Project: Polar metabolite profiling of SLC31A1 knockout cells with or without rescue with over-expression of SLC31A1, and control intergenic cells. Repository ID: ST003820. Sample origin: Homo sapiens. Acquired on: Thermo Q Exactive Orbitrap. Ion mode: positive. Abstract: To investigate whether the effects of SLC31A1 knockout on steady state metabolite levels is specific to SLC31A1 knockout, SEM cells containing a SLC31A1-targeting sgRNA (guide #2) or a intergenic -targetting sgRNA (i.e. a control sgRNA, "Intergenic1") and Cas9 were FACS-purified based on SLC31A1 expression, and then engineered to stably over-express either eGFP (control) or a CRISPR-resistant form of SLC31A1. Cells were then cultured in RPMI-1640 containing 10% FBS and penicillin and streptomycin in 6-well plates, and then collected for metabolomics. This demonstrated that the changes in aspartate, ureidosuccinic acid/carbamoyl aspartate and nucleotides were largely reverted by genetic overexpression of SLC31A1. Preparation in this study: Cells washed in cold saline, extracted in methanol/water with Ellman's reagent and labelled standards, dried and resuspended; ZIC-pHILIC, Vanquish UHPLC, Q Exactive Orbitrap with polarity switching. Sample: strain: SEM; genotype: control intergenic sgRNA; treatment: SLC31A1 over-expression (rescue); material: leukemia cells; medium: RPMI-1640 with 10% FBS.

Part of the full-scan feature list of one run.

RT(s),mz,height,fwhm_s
1044,89.107,4.0e6,13
1046,128.953,6.3e6,8
1053,89.107,4.3e6,13
1054,72.081,4.8e6,29
1062,128.948,3.8e6,10
1062,128.949,3.8e6,30
1064,275.914,4.1e6,27
1064,548.865,3.3e6,24
1064,526.883,3.1e6,24
1065,402.882,1.7e7,27
1065,252.928,7.8e6,30
1065,486.865,7.0e6,25
1065,570.847,6.9e6,27
1065,654.830,5.2e6,24
1065,128.948,4.6e6,22
1065,760.794,3.4e6,21
1065,632.848,2.7e6,24
1065,212.936,2.7e6,30
1067,234.918,1.6e8,29
1067,318.900,2.1e7,29
1067,424.864,1.8e7,25
1067,530.829,1.2e7,24
1067,508.847,9.5e6,24
1067,358.893,8.4e6,25
1067,698.794,7.3e6,24
1067,676.811,5.9e6,24
1067,128.957,2.9e6,29
1067,276.914,2.6e6,29
1068,128.953,5.5e8,32
1068,486.839,3.9e7,24
1068,314.903,2.8e7,25
1068,420.867,1.7e7,24
1068,592.803,1.6e7,24
1068,658.775,1.5e7,22
1068,614.811,8.9e6,24
1068,764.739,7.6e6,22
1068,720.776,7.1e6,22
1068,782.776,5.2e6,22
1068,826.740,4.7e6,21
1068,130.958,3.5e6,27
1068,398.885,3.3e6,24
1070,274.910,1.8e8,29
1070,340.882,9.3e7,27
1070,380.874,7.3e7,25
1070,446.846,5.3e7,25
1070,552.811,3.7e7,24
1070,208.938,2.6e7,30
1070,636.793,1.3e7,24
1070,354.895,1.1e7,25
1070,698.767,7.0e6,22
1070,804.759,6.0e6,21
1070,742.757,5.0e6,21
1070,128.958,4.4e6,32
1070,954.686,3.1e6,19
1070,234.077,2.8e6,35
1073,168.946,6.0e7,32
1073,129.957,6.3e6,32
1073,464.883,5.4e6,27
1073,380.900,3.3e6,27
1075,592.829,8.1e6,24
1075,296.918,6.9e6,30
1078,144.927,3.9e6,6
1086,462.820,5.4e6,11
1086,502.813,4.7e6,10
1086,568.785,3.6e6,10
1086,330.877,3.3e6,11
1088,290.884,2.4e7,11
1088,356.856,1.1e7,10
1088,396.849,9.8e6,11
1088,334.874,3.2e6,11
1089,250.892,2.7e7,13
1089,184.920,1.2e7,13
1089,224.912,4.4e6,13
1091,144.927,9.8e7,14
1091,372.830,5.8e6,11
1091,412.822,4.5e6,10
1091,478.794,2.9e6,10
1092,306.858,1.1e7,11
1092,162.899,7.7e6,6
1094,266.866,1.5e7,13
1094,78.956,9.2e6,18
1094,388.804,3.4e6,11
1094,428.796,2.6e6,10
1096,200.894,7.5e6,14
1096,322.832,6.2e6,13
1097,160.901,6.3e7,18
1097,282.839,1.0e7,15
1099,216.868,3.8e6,16
1099,338.806,2.9e6,15
1100,94.930,1.3e7,18
1100,298.813,4.9e6,15
1102,176.875,2.6e7,16
1105,250.051,3.5e6,34
1123,118.086,3.6e6,50
1138,74.096,3.3e6,59
1150,74.096,3.4e6,8
1155,74.096,4.3e6,48
1155,128.953,4.0e6,38
1163,128.953,3.5e6,36
